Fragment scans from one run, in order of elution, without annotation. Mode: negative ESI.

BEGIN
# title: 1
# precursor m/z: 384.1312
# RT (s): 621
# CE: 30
Mz = 79.9557, y = 22
Mz = 94.9794, y = 100
END

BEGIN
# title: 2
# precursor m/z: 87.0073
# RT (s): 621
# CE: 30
Mz = 59.0121, y = 6
Mz = 59.9838, y = 2
Mz = 87.0073, y = 100
END

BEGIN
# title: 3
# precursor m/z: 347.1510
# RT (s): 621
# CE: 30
Mz = 61.9868, y = 5
Mz = 89.0112, y = 4
Mz = 93.0333, y = 42
Mz = 124.0063, y = 6
Mz = 199.0762, y = 100
Mz = 200.0799, y = 4
Mz = 273.1142, y = 14
END

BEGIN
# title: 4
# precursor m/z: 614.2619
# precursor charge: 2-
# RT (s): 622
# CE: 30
Mz = 1183.5250, y = 100
Mz = 1184.5278, y = 59
Mz = 1185.5283, y = 15
END

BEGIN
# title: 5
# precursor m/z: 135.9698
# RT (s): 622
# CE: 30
Mz = 65.9968, y = 5
Mz = 80.9637, y = 9
Mz = 92.0241, y = 63
Mz = 92.0494, y = 12
Mz = 93.0331, y = 68
Mz = 93.0443, y = 22
Mz = 99.9244, y = 10
Mz = 108.0441, y = 7
Mz = 109.0032, y = 28
Mz = 135.9699, y = 100
END

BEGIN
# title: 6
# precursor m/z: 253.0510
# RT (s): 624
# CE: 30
Mz = 79.9556, y = 2
Mz = 209.1542, y = 1
Mz = 253.0512, y = 100
END

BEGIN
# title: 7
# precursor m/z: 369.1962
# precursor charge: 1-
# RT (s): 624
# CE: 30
Mz = 61.9865, y = 5
Mz = 94.9793, y = 10
Mz = 177.2082, y = 1
Mz = 217.2261, y = 1
Mz = 351.1863, y = 1
Mz = 369.1961, y = 100
END

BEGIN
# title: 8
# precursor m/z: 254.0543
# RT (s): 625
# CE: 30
Mz = 101.0228, y = 2
Mz = 105.0480, y = 2
Mz = 106.0174, y = 2
Mz = 183.1024, y = 3
Mz = 209.1546, y = 4
Mz = 254.0547, y = 100
END

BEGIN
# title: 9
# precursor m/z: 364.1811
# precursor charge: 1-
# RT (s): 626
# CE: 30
Mz = 60.8921, y = 1
Mz = 61.9865, y = 1
Mz = 80.9636, y = 1
Mz = 124.0061, y = 2
Mz = 290.0141, y = 1
Mz = 364.1812, y = 100
END

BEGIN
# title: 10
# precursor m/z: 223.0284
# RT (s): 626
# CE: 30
Mz = 57.0279, y = 2
Mz = 59.0120, y = 12
Mz = 129.0183, y = 4
Mz = 223.0285, y = 100
END

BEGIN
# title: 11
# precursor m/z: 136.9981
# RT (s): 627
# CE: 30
Mz = 65.9968, y = 5
Mz = 80.9637, y = 3
Mz = 92.0490, y = 4
Mz = 93.0332, y = 100
Mz = 93.0444, y = 37
Mz = 94.0285, y = 10
Mz = 99.9242, y = 4
Mz = 108.0201, y = 3
Mz = 109.0031, y = 33
END

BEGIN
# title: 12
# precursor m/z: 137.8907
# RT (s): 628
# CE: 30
Mz = 93.0332, y = 94
Mz = 93.0445, y = 28
Mz = 94.0286, y = 24
Mz = 94.0358, y = 12
Mz = 95.0235, y = 9
Mz = 99.9244, y = 7
Mz = 108.0204, y = 8
Mz = 109.0032, y = 41
Mz = 111.0074, y = 6
Mz = 137.8907, y = 100
END

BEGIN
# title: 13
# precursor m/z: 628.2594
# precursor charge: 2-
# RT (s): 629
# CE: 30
Mz = 113.0231, y = 54
Mz = 497.2260, y = 15
Mz = 540.2057, y = 40
Mz = 540.7077, y = 24
Mz = 589.2414, y = 22
Mz = 861.3611, y = 17
Mz = 1153.5063, y = 36
Mz = 1154.5142, y = 14
Mz = 1197.5045, y = 100
Mz = 1198.5129, y = 61
END

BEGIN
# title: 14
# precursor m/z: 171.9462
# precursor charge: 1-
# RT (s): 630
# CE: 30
Mz = 74.0231, y = 20
Mz = 93.0327, y = 16
Mz = 99.9245, y = 38
Mz = 111.0802, y = 18
Mz = 115.9195, y = 100
Mz = 130.0863, y = 47
Mz = 134.8643, y = 45
Mz = 136.8617, y = 31
Mz = 154.9465, y = 78
Mz = 171.9462, y = 69
END

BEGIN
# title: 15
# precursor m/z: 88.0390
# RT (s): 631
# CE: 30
Mz = 59.0124, y = 11
Mz = 71.0125, y = 7
Mz = 88.0391, y = 100
END

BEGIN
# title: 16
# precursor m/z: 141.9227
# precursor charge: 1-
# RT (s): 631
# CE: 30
Mz = 99.9244, y = 100
Mz = 100.9245, y = 8
Mz = 109.9327, y = 6
Mz = 141.9228, y = 12
END

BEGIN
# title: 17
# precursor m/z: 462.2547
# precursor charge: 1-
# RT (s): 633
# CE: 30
Mz = 79.9557, y = 2
Mz = 125.9365, y = 1
Mz = 165.9359, y = 1
Mz = 265.0649, y = 2
Mz = 312.2056, y = 1
Mz = 361.2483, y = 2
Mz = 394.2272, y = 2
Mz = 462.2548, y = 100
END

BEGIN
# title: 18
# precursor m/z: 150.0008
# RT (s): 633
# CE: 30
Mz = 71.0124, y = 4
Mz = 89.0230, y = 6
Mz = 97.9870, y = 7
Mz = 101.0233, y = 5
Mz = 106.0034, y = 100
Mz = 107.0065, y = 3
Mz = 108.0191, y = 5
Mz = 118.8985, y = 27
Mz = 121.9983, y = 15
Mz = 136.0154, y = 4
END

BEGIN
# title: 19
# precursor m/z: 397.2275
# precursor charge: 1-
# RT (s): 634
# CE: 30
Mz = 79.9557, y = 1
Mz = 94.9794, y = 4
Mz = 397.2278, y = 100
END

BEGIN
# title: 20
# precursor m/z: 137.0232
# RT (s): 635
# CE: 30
Mz = 65.9969, y = 4
Mz = 92.0490, y = 5
Mz = 93.0333, y = 100
Mz = 93.0445, y = 34
Mz = 94.0285, y = 10
Mz = 94.0365, y = 4
Mz = 99.9243, y = 8
Mz = 108.0440, y = 4
Mz = 109.0031, y = 38
Mz = 137.0233, y = 41
END

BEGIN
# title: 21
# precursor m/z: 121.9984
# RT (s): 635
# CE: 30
Mz = 61.9868, y = 8
Mz = 65.9969, y = 7
Mz = 66.0332, y = 7
Mz = 94.0286, y = 100
Mz = 94.9793, y = 12
Mz = 95.0125, y = 14
Mz = 121.9990, y = 7
END

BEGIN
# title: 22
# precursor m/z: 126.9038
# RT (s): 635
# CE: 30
Mz = 53.0017, y = 3
Mz = 68.9689, y = 1
Mz = 82.0282, y = 7
Mz = 83.0487, y = 8
Mz = 84.0440, y = 3
Mz = 85.0278, y = 6
Mz = 99.0078, y = 2
Mz = 99.0437, y = 2
Mz = 126.9039, y = 100
END

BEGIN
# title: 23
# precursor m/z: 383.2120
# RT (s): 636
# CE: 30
Mz = 94.9794, y = 6
Mz = 96.9582, y = 3
Mz = 209.0851, y = 39
Mz = 210.0883, y = 1
Mz = 383.2122, y = 100
END

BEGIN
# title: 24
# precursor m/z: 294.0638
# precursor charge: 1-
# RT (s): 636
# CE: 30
Mz = 61.9870, y = 5
Mz = 96.9589, y = 7
Mz = 209.0851, y = 100
Mz = 210.0888, y = 5
Mz = 276.8219, y = 5
END

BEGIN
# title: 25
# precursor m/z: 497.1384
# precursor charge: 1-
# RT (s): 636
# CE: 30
Mz = 96.9587, y = 7
Mz = 209.0852, y = 100
Mz = 210.0882, y = 5
END

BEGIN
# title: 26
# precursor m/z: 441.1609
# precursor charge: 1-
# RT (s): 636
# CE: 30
Mz = 96.9588, y = 5
Mz = 209.0851, y = 100
Mz = 210.0884, y = 5
END

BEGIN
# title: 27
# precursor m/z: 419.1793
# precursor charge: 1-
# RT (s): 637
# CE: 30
Mz = 96.9588, y = 7
Mz = 209.0851, y = 100
Mz = 210.0884, y = 4
END

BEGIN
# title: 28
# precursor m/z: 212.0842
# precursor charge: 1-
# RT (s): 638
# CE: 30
Mz = 96.9588, y = 8
Mz = 98.9543, y = 100
Mz = 98.9625, y = 21
Mz = 212.0835, y = 41
END

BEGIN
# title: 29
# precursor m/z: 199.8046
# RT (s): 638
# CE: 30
Mz = 156.1015, y = 5
Mz = 162.8383, y = 62
Mz = 164.8353, y = 54
Mz = 183.0032, y = 4
Mz = 199.8047, y = 100
END

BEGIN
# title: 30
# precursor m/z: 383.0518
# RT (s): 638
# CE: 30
Mz = 94.9795, y = 19
Mz = 96.9584, y = 6
Mz = 209.0851, y = 100
Mz = 365.2020, y = 5
END

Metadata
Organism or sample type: Mus musculus
MS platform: Thermo Q Exactive Orbitrap
Time: day 21 after surgery
Material: kidney
Strain: C57BL/6
Treatment: sham surgery
Method: negative mode
Title: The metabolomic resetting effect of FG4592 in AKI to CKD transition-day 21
